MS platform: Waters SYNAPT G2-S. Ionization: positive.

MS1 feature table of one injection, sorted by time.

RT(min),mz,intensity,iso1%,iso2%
18.90,686.149,1.7e2,-,-
18.90,509.745,1.7e2,-,-
18.90,375.840,1.6e2,-,-
18.95,296.908,4.3e2,-,-
18.95,354.872,3.0e2,-,-
18.95,403.812,2.3e2,-,-
18.95,427.796,1.8e2,-,-
18.95,483.726,1.6e2,-,-
18.95,385.796,1.6e2,-,-
18.95,355.798,1.5e2,-,-
19.01,468.755,2.6e2,-,-
19.01,262.866,2.4e2,-,-
19.01,507.752,1.9e2,-,-
19.07,328.876,4.2e2,-,-
19.07,281.863,2.6e2,-,-
19.07,546.733,2.3e2,-,-
19.07,557.720,2.0e2,-,-
19.07,541.716,1.8e2,-,-
19.07,413.780,1.4e2,-,-
19.07,400.796,1.4e2,-,-
19.15,297.835,4.1e2,-,-
19.15,527.151,2.7e2,-,-
19.15,346.848,2.2e2,-,-
19.15,390.787,1.5e2,-,-
19.21,308.863,4.4e2,-,-
19.21,400.808,2.7e2,-,-
19.21,447.804,2.1e2,-,-
19.21,364.815,1.8e2,-,-
19.21,414.761,1.7e2,-,-
19.26,397.795,4.1e2,-,-
19.26,363.865,3.5e2,-,-
19.26,424.896,3.4e2,-,-
19.26,401.773,3.3e2,-,-
19.26,251.901,3.2e2,-,-
19.26,439.798,2.9e2,-,-
19.26,241.883,2.8e2,-,-
19.26,634.696,2.4e2,-,-
19.26,268.877,2.4e2,-,-
19.26,296.837,2.1e2,-,-
19.26,376.816,1.7e2,-,-
19.26,335.848,1.4e2,-,-
19.33,311.836,5.0e2,-,-
19.33,269.913,4.1e2,-,-
19.33,449.780,3.4e2,-,-
19.33,486.761,3.2e2,-,-
19.33,316.869,2.8e2,-,-
19.33,463.770,2.5e2,-,-
19.33,434.745,2.5e2,-,-
19.33,421.776,2.4e2,-,-
19.33,407.789,2.3e2,-,-
19.33,412.800,2.1e2,-,-
19.33,422.858,1.8e2,-,-
19.33,248.881,1.7e2,-,-
19.39,360.886,5.6e2,-,-
19.39,389.810,3.8e2,-,-
19.39,341.836,3.5e2,-,-
19.39,334.823,3.3e2,-,-
19.39,408.817,3.1e2,-,-
19.39,391.820,3.0e2,-,-
19.39,439.786,2.6e2,-,-
19.39,309.850,2.5e2,-,-
19.39,419.771,1.5e2,-,-
19.39,457.754,1.3e2,-,-
19.47,337.861,5.0e2,-,-
19.47,428.033,4.0e2,-,-
19.47,290.863,3.8e2,-,-
19.47,477.777,2.9e2,-,-
19.47,394.784,2.8e2,-,-
19.47,392.824,2.7e2,-,-
19.47,441.294,2.4e2,-,-
19.47,408.853,2.1e2,-,-
19.47,363.823,2.0e2,-,-
19.47,466.742,1.8e2,-,-
19.47,230.889,1.8e2,-,-
19.52,367.833,7.9e2,-,-
19.52,386.835,4.4e2,-,-
19.52,328.881,3.5e2,-,-
19.52,381.078,2.4e2,-,-
19.52,507.744,2.4e2,-,-
19.52,487.767,1.9e2,-,-
19.58,439.789,5.3e2,46,-
19.58,285.877,4.4e2,-,-
19.58,270.905,4.2e2,-,-
19.58,318.850,4.0e2,-,-
19.58,375.846,4.0e2,-,-
19.58,367.824,4.0e2,-,-
19.58,305.867,3.7e2,-,-
19.58,411.794,3.5e2,-,-
19.58,370.828,2.1e2,-,-
19.58,314.848,2.0e2,-,-
19.58,130.050,2.0e2,-,-
19.64,407.817,6.0e2,-,-
19.64,376.855,4.4e2,-,-
19.64,456.759,2.5e2,-,-
19.64,314.883,2.4e2,-,-
19.64,431.768,2.4e2,-,-
19.64,462.774,2.2e2,-,-
19.64,485.771,2.1e2,-,-
19.64,599.742,1.8e2,-,-
19.64,468.754,1.8e2,-,-
